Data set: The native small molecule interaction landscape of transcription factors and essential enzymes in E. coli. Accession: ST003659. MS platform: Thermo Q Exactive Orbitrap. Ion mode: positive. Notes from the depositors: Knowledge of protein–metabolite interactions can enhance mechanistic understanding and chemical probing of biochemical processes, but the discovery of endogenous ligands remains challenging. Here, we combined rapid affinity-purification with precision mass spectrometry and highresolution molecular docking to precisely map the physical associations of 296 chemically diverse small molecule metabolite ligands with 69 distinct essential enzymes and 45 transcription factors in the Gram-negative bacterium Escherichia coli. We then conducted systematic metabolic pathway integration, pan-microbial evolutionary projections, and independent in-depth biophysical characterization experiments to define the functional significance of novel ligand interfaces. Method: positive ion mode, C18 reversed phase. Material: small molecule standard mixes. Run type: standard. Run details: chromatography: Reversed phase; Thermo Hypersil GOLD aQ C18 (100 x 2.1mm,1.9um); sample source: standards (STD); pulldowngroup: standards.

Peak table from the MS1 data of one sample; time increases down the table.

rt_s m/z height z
258 242.285 3.9e4 -
258 441.209 3.9e4 -
258 281.138 3.8e4 -
258 223.097 2.6e4 -
258 195.066 1.7e4 -
259 306.291 1.9e5 -
259 275.201 1.3e5 -
259 383.153 1.1e5 -
259 333.204 9.7e4 -
259 268.054 8.4e4 -
259 460.270 6.6e4 -
259 317.105 6.4e4 -
259 193.159 5.5e4 -
259 208.884 2.0e4 -
259 183.062 1.9e4 -
259 176.985 1.8e4 -
260 167.071 2.4e5 -
260 315.157 2.4e5 1
260 219.175 2.0e5 -
260 412.285 7.7e4 -
260 430.296 7.1e4 -
260 393.100 5.9e4 -
260 434.220 5.8e4 -
260 177.055 4.9e4 -
260 220.146 3.1e4 -
260 397.222 1.9e4 -
262 478.246 1.1e5 -
262 241.056 8.1e4 -
262 368.990 4.0e4 -
262 281.211 3.4e4 -
262 267.232 2.0e4 -
263 172.112 1.4e5 -
263 251.164 6.6e4 -
263 374.981 4.5e4 -
263 228.196 4.1e4 -
263 398.270 3.9e4 -
263 183.174 3.4e4 -
263 296.899 2.6e4 -
263 289.216 2.0e4 -
264 347.184 2.1e5 -
264 271.133 9.2e4 -
264 269.139 8.7e4 -
264 249.112 5.1e4 -
264 451.233 3.2e4 -
264 329.105 2.4e4 -
264 165.164 2.0e4 -
265 282.206 8.4e4 -
265 243.136 5.7e4 -
265 259.131 4.6e4 -
265 278.248 3.5e4 -
265 243.196 3.3e4 -
265 299.222 2.6e4 -
265 211.097 2.3e4 -
266 297.137 1.4e5 -
266 271.099 1.2e5 -
266 239.073 1.1e5 -
266 335.116 1.1e5 -
266 311.114 1.0e5 -
266 303.154 9.4e4 -
266 415.189 9.3e4 -
266 310.201 8.2e4 -
266 330.124 7.9e4 -
266 439.027 5.8e4 -
266 353.194 4.2e4 -
266 297.147 3.9e4 -
266 280.235 2.6e4 -
267 276.217 2.5e5 -
267 344.128 2.4e5 -
267 257.083 2.3e5 -
267 213.185 2.2e5 -
267 625.212 2.2e5 -
267 265.088 2.1e5 -
267 283.099 1.9e5 -
267 555.320 1.8e5 -
267 333.158 1.7e5 -
267 265.199 1.6e5 -
267 349.086 1.4e5 -
267 431.045 1.4e5 -
267 315.174 1.3e5 -
267 277.089 1.3e5 -
267 209.190 1.2e5 -
267 237.185 1.2e5 -
267 191.179 1.1e5 -
267 221.190 1.0e5 -
267 453.042 9.4e4 -
267 343.141 9.0e4 -
267 297.115 9.0e4 -
267 349.131 8.5e4 -
267 335.092 7.9e4 -
267 620.365 7.8e4 -
267 317.181 6.5e4 -
267 312.112 5.9e4 -
267 329.164 5.4e4 -
267 445.061 5.1e4 -
267 153.127 4.9e4 -
267 472.048 4.6e4 -
267 369.348 4.4e4 -
267 185.154 4.1e4 -
267 625.320 4.0e4 -
267 375.152 3.9e4 -
267 305.157 3.6e4 -
267 390.116 3.4e4 -
267 257.044 3.1e4 -
267 310.238 2.9e4 -
267 353.232 2.9e4 -
267 442.301 2.5e4 -
267 383.243 2.1e4 -
267 381.264 1.9e4 -
268 394.181 2.4e5 1
268 411.184 2.1e5 -
268 263.094 1.8e5 -
268 430.889 1.0e5 -
268 432.885 8.8e4 -
268 277.110 7.9e4 -
268 428.891 6.0e4 -
268 316.285 4.0e4 -
268 437.181 3.2e4 -
268 415.231 2.7e4 -
269 173.154 4.0e4 -
270 359.241 2.4e5 -
270 225.043 1.3e5 -
270 337.075 1.1e5 -
270 241.038 5.7e4 -
270 306.279 5.4e4 -
270 345.227 5.0e4 -
270 239.059 4.6e4 -
270 227.022 4.4e4 -
270 604.370 4.0e4 -
270 224.063 3.7e4 -
270 300.061 3.6e4 -
270 453.860 3.2e4 -
270 417.139 3.1e4 -
270 225.061 3.0e4 -
270 193.970 2.6e4 -
271 417.346 2.4e5 1
271 209.154 2.2e5 1
271 318.281 1.6e5 1
271 367.210 1.4e5 -
271 272.259 1.3e5 -
271 443.183 1.3e5 -
271 254.248 8.5e4 -
271 327.217 8.1e4 -
271 317.285 3.6e4 -
271 219.600 2.9e4 -
271 447.167 2.3e4 -
272 406.353 2.3e5 1
272 427.118 2.0e5 1
272 327.078 2.0e5 1
272 221.117 1.1e5 -
272 406.193 6.6e4 -
272 335.220 4.8e4 -
272 206.191 2.2e4 -
272 343.304 2.2e4 -
273 471.322 2.4e5 -
273 203.107 2.2e5 -
273 161.096 2.0e5 -
273 450.379 1.7e5 1
273 299.162 1.4e5 -
273 529.326 8.4e4 -
273 561.263 8.0e4 -
273 263.164 6.9e4 -
273 186.185 5.0e4 -
273 177.993 2.9e4 -
273 205.195 2.5e4 -
274 296.222 1.9e5 1
274 494.405 9.6e4 -
274 257.151 6.8e4 -
274 301.178 6.6e4 -
274 217.157 6.1e4 -
274 311.221 5.1e4 -
276 247.206 2.0e5 1
276 274.255 1.4e5 -
276 319.079 1.3e5 -
276 291.159 1.2e5 -
276 298.274 6.0e4 -
276 353.105 6.0e4 -
276 538.432 5.0e4 -
276 338.267 3.9e4 -
276 367.120 3.4e4 -
276 359.152 2.7e4 -
276 273.149 2.5e4 -
277 244.263 2.1e5 1
277 281.211 4.2e4 -
277 259.169 3.8e4 -
277 356.270 3.7e4 -
277 205.970 3.1e4 -
277 344.228 2.9e4 -
277 191.000 2.4e4 -
277 289.216 2.3e4 -
278 577.270 2.1e5 1
278 650.171 1.7e5 1
278 494.285 1.7e5 -
278 481.363 1.5e5 -
278 173.961 1.4e5 -
278 201.164 1.3e5 -
278 322.261 1.2e5 -
278 485.222 1.2e5 -
278 412.285 1.2e5 -
278 430.295 1.2e5 1
278 332.221 1.1e5 -
278 304.190 1.1e5 -
278 640.142 1.0e5 -
278 238.144 9.7e4 -
278 582.255 9.5e4 -
278 470.288 8.8e4 -
278 468.218 8.7e4 -
278 175.148 8.2e4 -
278 317.172 8.0e4 -
278 517.249 7.3e4 -
278 158.081 7.1e4 -
278 313.237 7.1e4 -
278 161.132 6.6e4 -
278 189.164 6.5e4 -
278 413.287 6.5e4 -
278 488.295 6.4e4 -
278 159.117 6.2e4 -
278 265.216 6.0e4 -
278 252.159 5.9e4 -
278 279.194 5.9e4 -
278 663.179 5.4e4 -
278 414.525 5.3e4 -
278 448.306 5.0e4 -
278 630.114 5.0e4 -
278 547.248 4.8e4 -
278 173.132 4.7e4 -
278 264.159 4.4e4 -
278 266.175 4.4e4 -
278 203.180 3.7e4 -
278 393.262 3.6e4 -
278 243.211 3.2e4 -
278 329.176 3.1e4 -
278 269.193 2.9e4 -
278 363.252 2.4e4 -
279 327.253 1.1e5 -
279 163.148 5.0e4 -
279 349.237 3.9e4 -
279 493.280 3.9e4 -
279 294.243 3.8e4 -
279 276.910 3.2e4 -
279 279.093 2.9e4 -
279 350.287 2.9e4 -
279 377.230 2.5e4 -
280 167.034 1.1e5 -
280 219.138 1.1e5 -
280 301.237 5.2e4 -
280 660.309 3.2e4 -
280 361.200 3.0e4 -
281 226.951 2.0e5 -
281 455.385 9.0e4 -
281 180.984 2.4e4 -
282 343.295 1.6e5 -
282 240.232 1.3e5 -
282 431.155 7.3e4 -
282 366.261 6.3e4 -
282 367.246 5.4e4 -
282 326.269 5.3e4 -
282 270.315 5.3e4 -
282 171.062 3.4e4 -
282 283.209 2.9e4 -
283 355.266 1.2e5 -
283 186.222 9.5e4 -
283 222.113 9.1e4 -
283 527.232 6.0e4 -
283 213.232 5.1e4 -
283 417.139 4.5e4 -
283 323.240 3.8e4 -
283 397.294 3.2e4 -
283 299.222 2.8e4 -
283 447.167 2.8e4 -
283 453.860 2.7e4 -
283 198.185 2.7e4 -
283 202.873 2.6e4 -
283 251.976 2.3e4 -
283 371.228 2.3e4 -
283 206.988 2.3e4 -
283 217.122 2.2e4 -
283 305.136 2.1e4 -
283 328.321 2.1e4 -
284 499.238 2.5e5 1
284 604.165 2.1e5 1
284 486.229 1.9e5 1
284 288.253 1.8e5 -
284 562.199 1.8e5 1
284 477.281 1.6e5 -
284 495.379 1.4e5 1
284 214.253 1.3e5 -
284 200.237 1.0e5 -
284 591.249 9.7e4 -
284 251.201 9.3e4 -
284 975.537 8.3e4 -
284 594.136 7.6e4 -
284 215.179 7.3e4 -
284 572.229 6.9e4 -
284 456.329 6.6e4 -
284 229.158 6.5e4 -
284 396.289 6.5e4 -
284 211.148 6.4e4 -
284 163.075 6.4e4 -
284 495.290 5.9e4 -
284 632.112 5.4e4 -
284 318.206 5.1e4 -
284 306.206 5.1e4 -
284 246.862 5.0e4 -
284 297.224 4.7e4 -
284 508.374 4.6e4 -
284 414.080 4.6e4 -
284 367.264 4.5e4 -
284 561.191 4.5e4 -
284 203.143 4.3e4 -
284 283.226 4.0e4 -
284 381.225 3.9e4 -
284 496.340 3.8e4 -
284 229.195 3.6e4 -
284 341.232 3.5e4 -
284 199.148 3.5e4 -
284 369.281 3.5e4 -
284 283.190 3.2e4 -
284 481.400 3.1e4 -
284 310.236 3.0e4 -
284 169.122 3.0e4 -
284 305.210 3.0e4 -
284 335.165 2.6e4 -
284 341.316 2.6e4 -
285 355.283 5.7e4 -
285 353.251 5.6e4 -
285 280.235 4.1e4 -
285 225.112 3.9e4 -
285 335.240 3.3e4 -
286 269.247 2.2e5 1
286 291.230 7.4e4 -
286 381.262 3.9e4 -
286 287.164 3.4e4 -
286 377.268 3.2e4 -
286 197.190 2.5e4 -
287 448.379 1.6e5 -
287 267.172 8.0e4 -
287 207.174 6.2e4 -
287 272.855 3.9e4 -
287 289.154 2.9e4 -
287 331.217 2.4e4 -
288 275.201 1.8e5 -
288 219.175 1.4e5 1
288 221.154 1.0e5 -
288 310.201 7.5e4 -
288 223.097 7.0e4 -
289 335.126 1.5e5 -
289 313.143 1.3e5 -
289 317.210 1.0e5 -
289 261.221 4.1e4 -
289 331.136 4.0e4 -
289 259.206 3.3e4 -
289 333.205 3.3e4 -
289 296.899 2.5e4 -
289 193.970 2.4e4 -
290 200.201 2.2e5 -
290 312.080 3.4e4 -
290 265.143 2.1e4 -
290 245.078 1.9e4 -
291 163.039 2.5e5 -
291 191.086 1.9e5 -
291 150.027 1.7e5 -
291 181.050 1.4e5 -
291 315.195 1.4e5 -
291 420.087 5.7e4 -
291 406.108 5.6e4 -
291 324.217 5.6e4 -
291 363.112 5.2e4 -
291 377.089 4.5e4 -
291 239.095 4.4e4 -
291 281.912 2.8e4 -
291 290.160 2.0e4 -
291 185.118 1.8e4 -
291 352.283 1.7e4 -
291 243.196 1.7e4 -
292 296.259 1.8e5 -
292 233.154 1.3e5 -
292 383.205 8.7e4 -
292 336.252 3.1e4 -
292 325.146 3.0e4 -
292 319.245 2.2e4 -
293 293.210 2.2e5 1
293 271.227 2.1e5 1
293 285.243 2.1e5 1
293 301.238 7.9e4 -
293 315.253 7.1e4 -
293 273.185 7.0e4 -
293 225.221 5.5e4 -
293 318.241 5.4e4 -
293 239.201 5.3e4 -
293 217.195 2.9e4 -
293 395.260 2.7e4 -
293 312.290 2.2e4 -
293 416.216 1.8e4 -
295 280.264 2.1e5 1
295 372.275 9.4e4 1
295 394.257 5.9e4 -
295 320.257 4.0e4 -
295 245.226 4.0e4 -
295 326.270 2.3e4 -
295 343.158 2.1e4 -
